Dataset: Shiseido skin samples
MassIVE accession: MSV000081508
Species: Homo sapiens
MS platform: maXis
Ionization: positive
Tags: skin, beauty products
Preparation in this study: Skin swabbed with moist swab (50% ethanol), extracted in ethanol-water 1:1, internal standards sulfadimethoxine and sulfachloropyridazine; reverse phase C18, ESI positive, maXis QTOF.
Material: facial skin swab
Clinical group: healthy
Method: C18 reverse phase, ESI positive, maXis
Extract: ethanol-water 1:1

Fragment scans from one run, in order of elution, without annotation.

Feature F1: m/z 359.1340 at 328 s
341.1285; 100
190.9503; 31
255.8862; 13
262.9160; 12
330.3887; 11
355.2278; 11
208.9660; 11
253.9109; 10
323.1154; 10
340.2402; 10
154.9322; 9
357.2328; 9
144.0432; 9
325.1133; 9
198.9092; 8
340.8983; 8
172.9416; 8
327.9583; 8
254.8727; 7
286.1640; 7
194.9030; 7
357.2901; 7

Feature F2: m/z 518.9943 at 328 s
507.5009; 100
498.4955; 48
507.9961; 34
394.3687; 30
388.3483; 27
480.4857; 25
228.0441; 25
192.1135; 24
322.8499; 23
149.0525; 23
227.9195; 23
306.9061; 22
381.9305; 21
275.2696; 20
508.5033; 20
432.3252; 20
186.9033; 19
388.2712; 19
503.4549; 19
475.1941; 18
202.1682; 16
348.9737; 16

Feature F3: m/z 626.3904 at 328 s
117.0878; 100
230.9486; 56
127.0761; 53
505.8460; 46
542.7981; 45
522.7664; 45
199.0940; 40
101.0631; 37
427.3102; 37
623.9976; 37
594.9070; 36
137.0579; 34
205.1371; 33
195.1173; 33
538.8213; 33
381.2379; 32
623.9044; 32
359.2264; 31
173.1066; 31
567.1348; 30
179.1204; 29
503.4146; 29

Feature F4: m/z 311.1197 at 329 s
99.1160; 100
219.9227; 98
209.8819; 92
185.0200; 91
246.8847; 85
261.9160; 74
294.9320; 63
142.9406; 63
232.9284; 62
179.0568; 55
293.2043; 55
295.0858; 49
210.8763; 43
304.1133; 39
238.1070; 10

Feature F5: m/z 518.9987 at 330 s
507.4989; 100
498.9906; 41
435.3378; 27
110.0686; 25
464.2948; 24
463.8223; 24
486.1544; 23
218.1418; 22
492.1668; 22
324.2996; 21
220.9252; 20
250.9114; 20
315.9815; 20
517.3785; 19
516.3017; 18
229.9204; 18
460.1168; 18
303.3735; 17
517.0107; 16
483.3438; 16
243.8641; 15
309.1695; 15

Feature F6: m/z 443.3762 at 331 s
411.3580; 100
354.2970; 44
412.3605; 37
321.2896; 25
322.2748; 21
355.3026; 15
379.3238; 9
323.2770; 8
208.1691; 6
221.0251; 5
413.3528; 5
409.8170; 5
387.8597; 4
249.1608; 4
292.7801; 4
271.9206; 4
312.9227; 4
351.1592; 4
425.3850; 4
426.3853; 3
427.3354; 3
246.2175; 3

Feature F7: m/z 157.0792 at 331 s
157.0828; 100
124.9724; 16
102.9692; 16
139.1089; 13
142.9807; 10

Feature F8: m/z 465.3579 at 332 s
413.8412; 100
339.8939; 83
277.1049; 79
343.2964; 71
338.8997; 66
253.2146; 60
368.8771; 57
463.2198; 54
264.0851; 52
301.9216; 49
369.8634; 48
446.8485; 48
425.9797; 48
341.1021; 46
375.8065; 43
390.8919; 43
404.4122; 43
428.8474; 43
457.0159; 42
315.0852; 40
356.8113; 39
388.1574; 37

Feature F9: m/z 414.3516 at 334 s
414.3546; 100
325.2725; 41
119.0819; 29
143.0934; 23
367.8221; 21
328.8907; 19
409.1512; 19
405.9813; 19
145.0887; 19
366.8651; 18
369.8710; 18
263.2372; 18
344.8872; 18
374.0682; 18
398.9550; 17
288.9424; 16
132.0624; 15
364.8625; 15
191.9871; 14
389.1447; 13
191.0349; 13
360.9654; 13

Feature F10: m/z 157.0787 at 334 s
115.9682; 100
97.9899; 31

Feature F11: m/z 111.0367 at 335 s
99.5331; 100
90.5266; 43
81.5208; 40
97.0295; 40
88.5100; 35
99.5104; 27
107.5120; 18
88.5538; 9

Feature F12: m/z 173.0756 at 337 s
173.0783; 100

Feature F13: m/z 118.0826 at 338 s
118.0851; 100
118.0343; 25
118.0649; 12
118.2692; 2

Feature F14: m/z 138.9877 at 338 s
102.9701; 100
84.9600; 98
120.9815; 50
84.9840; 40

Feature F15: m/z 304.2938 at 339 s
212.2348; 100
91.0529; 45
213.2469; 11
91.0859; 10
92.0565; 9
285.1810; 9
227.0609; 6
225.0978; 6
281.9231; 6
268.8641; 5

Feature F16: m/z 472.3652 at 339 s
240.1589; 100
189.0411; 72
275.1343; 62
262.1880; 59
470.3599; 55
320.8776; 53
301.1978; 51
401.4932; 50
416.3513; 50
267.1787; 49
346.8487; 47
449.3274; 46
153.1018; 43
318.8541; 43
417.3543; 43
254.8703; 41
360.9221; 38
454.3258; 38
252.1166; 37
462.9484; 37
215.0104; 37
288.2711; 33

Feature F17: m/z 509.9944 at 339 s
507.4942; 100
498.4950; 52
370.7940; 41
350.4175; 37
497.2751; 33
209.9764; 32
456.9459; 32
507.2831; 29
108.0909; 28
498.5400; 28
306.8643; 28
503.2827; 27
143.1294; 25
507.4399; 25
307.1884; 24
498.9234; 24
247.9305; 24
491.1968; 23
449.8679; 23
451.4934; 23
213.0483; 22
246.9200; 21

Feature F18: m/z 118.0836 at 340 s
118.0870; 100
113.9620; 4

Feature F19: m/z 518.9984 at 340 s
507.4986; 100
517.3770; 67
395.4804; 48
452.3578; 37
410.7741; 37
104.1045; 35
473.3167; 34
360.7909; 34
491.7865; 34
260.1424; 33
401.1809; 32
514.9032; 31
107.0823; 29
171.0064; 29
487.5185; 28
446.2421; 28
416.7674; 28
321.9379; 27
475.8189; 26
511.5126; 26
475.0267; 25
483.3241; 25

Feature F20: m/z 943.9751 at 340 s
809.6745; 100
820.6100; 91
815.9352; 87
782.9932; 86
902.6813; 82
271.1992; 65
462.9749; 64
638.7656; 61
645.7219; 53
740.6946; 53
866.6896; 51
216.0707; 50
588.8137; 50
445.8155; 47
874.1246; 47
365.8847; 37
409.2153; 35
671.5560; 35
822.6236; 35
799.3911; 35
211.0241; 32
764.9341; 29

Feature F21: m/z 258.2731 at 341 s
258.2770; 100
256.2998; 7
174.1097; 4
186.1121; 4
240.2681; 4
136.0115; 4
166.0133; 4
241.2366; 3
231.0894; 3
191.0805; 3

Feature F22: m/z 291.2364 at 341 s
121.0995; 100
95.0848; 58
137.1369; 48
233.9007; 38
269.9187; 37
81.0701; 36
163.1470; 35
272.2610; 35
272.9170; 34
141.0994; 33
218.1552; 32
270.9168; 31
88.0550; 31
248.2239; 30
154.0175; 28
238.8730; 26
232.9346; 25
236.1918; 25
107.0660; 24
87.0508; 24
266.9491; 24
205.1990; 22

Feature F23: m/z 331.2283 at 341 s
271.2013; 100
272.2056; 14
315.1902; 10
255.2151; 8
196.0575; 7
284.9102; 7
315.6886; 7
227.0879; 7
323.1230; 7
196.9157; 6
135.1181; 6
234.2002; 6
283.9004; 6
285.9752; 6
285.8849; 6
329.2946; 5
295.1907; 5
253.0718; 5
273.2054; 4
313.2000; 4
329.1743; 3

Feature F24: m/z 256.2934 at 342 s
204.9062; 100
239.1483; 60
240.2682; 53
234.1774; 31
98.9715; 30
190.9665; 23
182.9399; 15

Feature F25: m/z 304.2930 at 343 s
212.2359; 100
91.0518; 35
90.9779; 12
251.1556; 8
143.0932; 8
233.8921; 8
170.1902; 8
214.2396; 8
293.9096; 7
137.1292; 6
213.2385; 6
91.0834; 6
99.1311; 4

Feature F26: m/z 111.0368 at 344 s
100.0300; 100
97.0271; 85
88.0235; 57
74.9737; 38
93.0702; 25

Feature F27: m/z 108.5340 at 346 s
98.5124; 100
90.5252; 31
99.5387; 21
97.5171; 14
108.5369; 13
85.9313; 5
79.0177; 4

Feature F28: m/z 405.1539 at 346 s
387.1537; 100
161.1203; 66
369.1429; 62
241.1262; 58
258.9907; 54
240.9815; 53
352.1305; 50
277.0073; 49
247.8549; 47
187.9036; 44
351.1616; 44
351.1288; 43
367.1512; 43
385.2012; 42
320.0530; 41
226.8551; 40
296.0105; 40
399.8365; 38
286.1956; 34
321.8851; 33
334.8503; 33
301.1495; 30

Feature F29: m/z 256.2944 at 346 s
84.9592; 100
236.9392; 96
121.0997; 91
239.1452; 56
141.0624; 53
123.1166; 43

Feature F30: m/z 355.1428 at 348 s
249.1806; 100
347.2086; 96
335.1549; 80
205.1246; 75
320.0208; 70
320.0439; 65
136.9164; 63
142.9310; 58
338.1443; 55
141.0922; 55
319.1275; 45
331.1997; 45
320.1262; 43
220.9435; 42
319.2155; 38
313.1803; 28
302.8408; 26
138.9141; 10

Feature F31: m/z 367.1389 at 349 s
287.1853; 100
305.1969; 57
279.1825; 47
349.1298; 38
261.1671; 26
243.1535; 24
223.1409; 23
225.1467; 22
193.9425; 19
142.9352; 19
334.1372; 16
306.2065; 14
288.2409; 14
269.1830; 13
260.1615; 13
145.0339; 12
329.2253; 12
244.1583; 11
341.2227; 11
239.0916; 11
289.2183; 11
259.1543; 11

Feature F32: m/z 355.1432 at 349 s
337.1328; 100
190.9475; 92
336.8880; 78
142.9417; 75
172.9382; 46
133.1021; 45
84.9593; 44
103.0759; 44
179.1068; 42
313.1823; 41
154.9293; 40
291.1847; 39
335.2001; 39
336.1671; 38
253.1776; 37
210.9563; 37
296.3003; 35
344.8810; 34
174.9543; 29
302.0898; 29
320.8549; 29
338.2676; 29

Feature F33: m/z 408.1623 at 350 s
303.1607; 100
385.1544; 93
287.1855; 70
367.1602; 51
305.1951; 42
406.1569; 41
349.1456; 40
243.1612; 36
295.9625; 33
259.1626; 32
384.1163; 32
398.9926; 30
367.2168; 30
304.1609; 29
379.7112; 28
274.8974; 27
323.8388; 27
344.1794; 27
298.8412; 25
386.1427; 25
406.2669; 24
286.1502; 24

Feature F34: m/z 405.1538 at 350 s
367.1456; 100
385.1331; 48
357.8633; 47
303.1589; 41
145.0425; 40
252.1468; 37
339.9053; 36
304.1570; 36
261.1682; 35
269.9793; 33
369.1386; 32
225.0389; 31
125.0926; 31
192.1578; 31
303.1803; 30
320.8800; 28
187.9081; 27
401.1211; 27
348.8602; 26
349.1348; 26
359.1598; 26
243.1604; 26

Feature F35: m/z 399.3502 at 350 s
296.2936; 100
297.2959; 22
298.3015; 3

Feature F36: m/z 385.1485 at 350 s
385.1537; 100
367.1446; 96
287.1827; 51
305.1966; 32
323.2027; 21
349.1297; 18
243.1733; 14
241.1441; 12
269.1753; 12
288.1897; 9
173.9285; 9
369.1495; 9
123.0761; 9
231.1183; 9
289.1967; 8
368.1537; 8
295.1760; 8
174.1529; 8
308.9132; 7
255.8781; 7
305.1663; 7
270.1870; 7

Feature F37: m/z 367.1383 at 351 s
367.1415; 100
243.1574; 51
305.1981; 46
279.1819; 31
287.1820; 28
259.1529; 23
321.1207; 22
306.1988; 19
261.1817; 16
219.1449; 14
323.2075; 14
225.1705; 12
257.1320; 12
314.8345; 12
237.1114; 12
271.2040; 11
329.1989; 9
213.1154; 9
242.1502; 9
352.1692; 8
270.1907; 8
349.3241; 8

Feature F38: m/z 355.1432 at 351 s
296.2974; 100
135.1133; 43
85.1009; 40
230.8536; 35
142.9522; 34
337.1933; 26
269.9156; 24
297.2521; 24
226.9477; 22
223.1187; 9
337.2714; 9

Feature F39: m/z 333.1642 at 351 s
253.2146; 100
254.2108; 29
156.8942; 20
172.0727; 16
102.0910; 15
251.8606; 14
321.0681; 11
278.9009; 9
326.9176; 8
320.1631; 6

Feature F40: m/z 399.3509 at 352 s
296.2925; 100
297.2976; 17
310.9110; 4

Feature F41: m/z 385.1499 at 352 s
367.1492; 100
305.1996; 34
287.1826; 17
269.1730; 16
282.2804; 15
331.0317; 15
279.1804; 14
137.1289; 13
133.0635; 13
300.9988; 12
216.9662; 12
243.1565; 12
308.9041; 12
174.9612; 12
329.8800; 12
95.0826; 12
241.1314; 11
244.1672; 11
258.8744; 11
261.1732; 11
373.1576; 11
351.1326; 10

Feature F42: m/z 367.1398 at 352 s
305.2068; 100
367.1421; 86
287.1841; 81
223.1355; 66
349.1340; 43
271.8904; 36
282.2812; 32
351.8683; 31
157.1110; 30
356.1484; 26
125.0948; 25
235.0862; 23
279.1839; 23
323.1185; 23
243.1562; 23
249.0178; 22
85.1038; 21
259.1541; 21
261.1693; 21
226.1010; 20
261.0657; 18
303.9507; 17

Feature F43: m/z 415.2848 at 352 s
355.2565; 100
356.2572; 26
406.6843; 13
364.2549; 12
386.8962; 12
397.2813; 12
329.8841; 12
413.3219; 12
281.8932; 11
356.1798; 10
312.3835; 9
386.1639; 8
413.3826; 8
412.3779; 7
413.2769; 7
355.9914; 7
360.1437; 7
413.2090; 7
230.9395; 6
399.1499; 6
382.8603; 6
266.9491; 5

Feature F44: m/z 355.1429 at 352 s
355.1480; 100
296.2932; 29
203.1716; 23
261.2573; 22
337.2791; 20
128.0064; 19
337.2232; 18
178.0988; 17
328.8590; 16
81.0673; 14
257.1484; 14
264.2299; 13
306.2382; 12
307.1000; 12
308.9071; 12
344.8787; 9
297.2575; 6
297.2985; 4
297.3269; 3

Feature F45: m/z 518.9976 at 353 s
507.4945; 100
517.3457; 57
508.0094; 37
516.4990; 35
498.4932; 29
432.9318; 25
499.8128; 22
447.4780; 18
193.1597; 17
338.8155; 17
494.7108; 17
104.1101; 16
291.1085; 16
291.9341; 15
407.9794; 15
119.0817; 15
330.9593; 15
517.2932; 15
367.4367; 15
464.9487; 15
367.1508; 14
447.1642; 14

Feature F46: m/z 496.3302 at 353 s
184.0727; 100
478.8061; 97
104.1074; 79
344.3698; 77
475.8115; 63
457.2839; 59
494.3069; 59
398.8882; 57
432.0663; 57
258.0978; 53
285.1636; 52
442.7516; 52
380.8467; 51
327.1592; 51
486.9675; 48
251.0829; 46
469.8414; 44
421.8500; 44
313.2674; 41
430.8989; 41
412.8398; 40
373.1102; 39

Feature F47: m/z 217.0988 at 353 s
217.1025; 100
140.0408; 9
200.9264; 5

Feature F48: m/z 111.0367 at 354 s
97.0286; 100
99.0114; 76
109.0442; 75

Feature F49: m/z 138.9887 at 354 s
138.9913; 100
102.9707; 50
84.9592; 31
121.0844; 4

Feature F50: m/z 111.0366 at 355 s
99.5320; 100
98.5103; 90
79.0191; 67
90.5304; 50
108.5347; 29
81.5185; 25
99.5755; 7

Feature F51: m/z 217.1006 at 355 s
190.0720; 100

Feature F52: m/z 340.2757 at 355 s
294.2809; 100
183.1691; 31
296.2934; 29
295.2771; 23
310.8513; 23
155.1086; 20
241.1516; 19
303.8624; 18
201.2025; 18
145.0161; 14
246.8750; 13
123.0811; 13
247.8614; 12
331.2168; 12
338.2688; 11
281.2201; 8
296.1693; 7

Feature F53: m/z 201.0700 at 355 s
201.0728; 100
178.9717; 13

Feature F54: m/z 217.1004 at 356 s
217.1026; 100
207.0906; 22
181.9462; 11
207.9520; 6

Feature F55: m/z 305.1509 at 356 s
305.1546; 100
234.9566; 9
209.0613; 8
188.0525; 7
231.1328; 1

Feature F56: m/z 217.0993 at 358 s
217.1022; 100
172.9326; 14
105.0685; 13
105.0360; 12
178.2270; 11
215.0193; 9
188.9725; 8
199.9962; 8
174.9737; 7
140.1741; 2

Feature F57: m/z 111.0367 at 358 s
99.0118; 100
97.0299; 73
88.0234; 54
98.0124; 27
92.9394; 25

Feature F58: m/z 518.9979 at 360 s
507.4962; 100
498.4881; 47
480.4844; 27
314.8471; 25
464.4646; 25
516.3726; 23
517.3376; 22
384.2408; 21
227.1038; 20
498.8607; 20
247.9377; 20
226.1327; 18
437.1521; 18
117.0828; 17
265.2542; 16
233.0676; 16
472.8931; 16
81.0709; 16
461.1482; 16
183.0956; 15
209.1899; 15
245.0307; 15

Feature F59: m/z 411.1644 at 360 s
411.1699; 100
331.2172; 27
393.1600; 22
287.1890; 10
349.2213; 9
269.1803; 7
311.1948; 6
305.1998; 5
241.1490; 5
225.1504; 5
262.1834; 4
261.1800; 4
332.2199; 4
313.1962; 3
340.8917; 3
393.2259; 3
355.3477; 3
279.1807; 3
294.9297; 3
331.8940; 3
175.1098; 3
313.2772; 3

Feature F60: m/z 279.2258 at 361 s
251.0825; 100
269.9085; 68
255.0195; 54
95.0824; 48
209.1505; 48
266.9466; 48
222.9373; 33
177.1594; 29
159.1106; 10
